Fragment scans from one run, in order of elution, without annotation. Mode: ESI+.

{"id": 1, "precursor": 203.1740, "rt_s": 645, "peak_list": [[67.054, 19], [69.069, 7], [79.054, 10], [81.070, 25], [91.054, 33], [93.070, 28], [95.086, 36], [105.071, 100], [106.075, 12], [107.085, 26], [109.104, 16], [119.085, 72], [120.090, 10], [121.102, 10], [131.086, 16], [132.091, 6], [133.101, 37], [145.102, 20], [146.106, 6], [147.117, 66], [148.120, 11], [161.133, 7]]}

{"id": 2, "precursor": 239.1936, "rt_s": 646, "peak_list": [[67.054, 22], [69.070, 16], [81.071, 43], [83.083, 17], [91.056, 22], [93.071, 38], [95.088, 44], [105.070, 56], [107.086, 72], [108.089, 15], [109.102, 100], [110.102, 12], [119.085, 41], [121.101, 46], [123.118, 25], [133.104, 25], [135.115, 18], [147.117, 62], [149.133, 79], [161.133, 13], [163.145, 14], [203.181, 30]]}

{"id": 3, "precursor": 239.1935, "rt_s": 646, "peak_list": [[67.054, 24], [79.054, 14], [81.069, 34], [91.054, 13], [93.069, 42], [95.086, 59], [105.070, 50], [107.086, 80], [109.103, 91], [119.085, 49], [121.101, 58], [123.115, 40], [131.084, 13], [133.101, 27], [135.116, 15], [145.100, 14], [147.119, 45], [149.133, 100], [150.130, 16], [161.129, 20], [165.128, 18], [203.178, 27]]}

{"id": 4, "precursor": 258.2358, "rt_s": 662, "peak_list": [[69.070, 5], [79.058, 6], [81.068, 7], [82.072, 5], [93.070, 13], [95.085, 24], [97.101, 17], [109.102, 28], [110.100, 8], [119.085, 6], [121.102, 10], [123.117, 100], [124.118, 7], [135.117, 61], [136.117, 7], [145.099, 5], [149.134, 82], [150.139, 7], [205.196, 47], [206.199, 12], [237.115, 4]]}

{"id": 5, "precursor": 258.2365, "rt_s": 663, "peak_list": [[69.067, 4], [81.068, 14], [82.091, 4], [83.092, 4], [93.069, 7], [95.086, 20], [97.099, 5], [107.086, 12], [107.114, 5], [109.101, 29], [110.099, 4], [121.102, 9], [123.117, 100], [124.123, 8], [135.118, 50], [149.135, 86], [150.137, 7], [205.195, 45], [206.205, 9]]}

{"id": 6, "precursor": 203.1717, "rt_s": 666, "peak_list": [[67.054, 46], [69.070, 20], [77.040, 11], [79.054, 29], [81.070, 83], [83.083, 9], [91.055, 41], [93.071, 100], [95.086, 68], [105.069, 50], [106.075, 7], [107.085, 72], [109.102, 45], [119.086, 35], [121.101, 30], [123.117, 50], [133.101, 25], [135.117, 44], [145.098, 8], [147.120, 23], [149.134, 43], [161.135, 9]]}

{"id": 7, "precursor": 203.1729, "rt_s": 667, "peak_list": [[67.054, 49], [69.072, 11], [79.054, 42], [81.070, 87], [91.054, 51], [93.071, 93], [95.086, 98], [105.071, 93], [107.086, 100], [109.101, 44], [119.086, 85], [121.103, 37], [123.118, 70], [131.086, 10], [133.102, 42], [135.117, 37], [145.101, 17], [147.117, 57], [148.124, 10], [149.133, 31], [159.117, 11], [161.133, 20]]}

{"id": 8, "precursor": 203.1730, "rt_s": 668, "peak_list": [[67.055, 41], [69.070, 14], [77.038, 8], [79.055, 27], [81.070, 60], [83.086, 6], [91.055, 52], [93.070, 55], [95.086, 64], [105.070, 100], [107.087, 45], [109.101, 43], [119.087, 69], [121.101, 25], [123.116, 29], [131.087, 12], [133.101, 48], [135.118, 13], [145.099, 14], [147.118, 61], [149.132, 14], [161.132, 14]]}

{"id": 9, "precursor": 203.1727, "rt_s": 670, "peak_list": [[67.054, 37], [69.070, 14], [79.053, 21], [81.070, 52], [91.054, 44], [93.070, 46], [95.086, 64], [105.071, 100], [106.074, 10], [107.086, 45], [109.101, 36], [119.086, 82], [120.091, 11], [121.103, 23], [123.116, 19], [131.085, 16], [133.101, 41], [145.102, 23], [147.118, 63], [159.121, 8], [161.133, 15], [203.177, 17]]}

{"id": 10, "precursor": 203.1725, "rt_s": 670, "peak_list": [[67.054, 31], [69.072, 17], [77.038, 12], [79.055, 28], [81.070, 47], [91.055, 37], [93.070, 43], [95.086, 64], [105.071, 100], [106.075, 7], [107.085, 51], [109.100, 35], [117.073, 7], [119.085, 80], [120.090, 8], [121.100, 25], [123.118, 20], [133.102, 40], [135.120, 8], [145.103, 18], [147.118, 58], [161.134, 16]]}

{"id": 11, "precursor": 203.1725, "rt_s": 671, "peak_list": [[67.053, 30], [69.070, 11], [77.039, 10], [79.054, 27], [81.070, 72], [91.055, 42], [93.069, 31], [95.086, 73], [105.070, 100], [107.086, 51], [109.104, 37], [117.070, 12], [119.087, 92], [121.102, 17], [123.118, 11], [133.102, 34], [135.118, 15], [145.104, 23], [147.116, 62], [148.120, 12], [159.116, 10], [161.133, 19]]}

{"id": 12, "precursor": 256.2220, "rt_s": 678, "peak_list": [[81.069, 4], [83.097, 5], [93.068, 9], [95.090, 6], [107.085, 10], [109.103, 8], [111.074, 5], [119.082, 13], [121.100, 13], [133.101, 9], [135.082, 4], [136.136, 6], [143.052, 6], [145.103, 6], [147.122, 14], [149.132, 100], [150.134, 11], [161.135, 7], [201.157, 6], [203.179, 20]]}

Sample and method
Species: Eremophila paisleyi
MS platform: micrOTOF-Q II
Preparation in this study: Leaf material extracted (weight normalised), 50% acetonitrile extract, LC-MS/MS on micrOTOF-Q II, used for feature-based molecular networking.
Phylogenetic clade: h
Setting: eremean
Material: leaf extract
Project: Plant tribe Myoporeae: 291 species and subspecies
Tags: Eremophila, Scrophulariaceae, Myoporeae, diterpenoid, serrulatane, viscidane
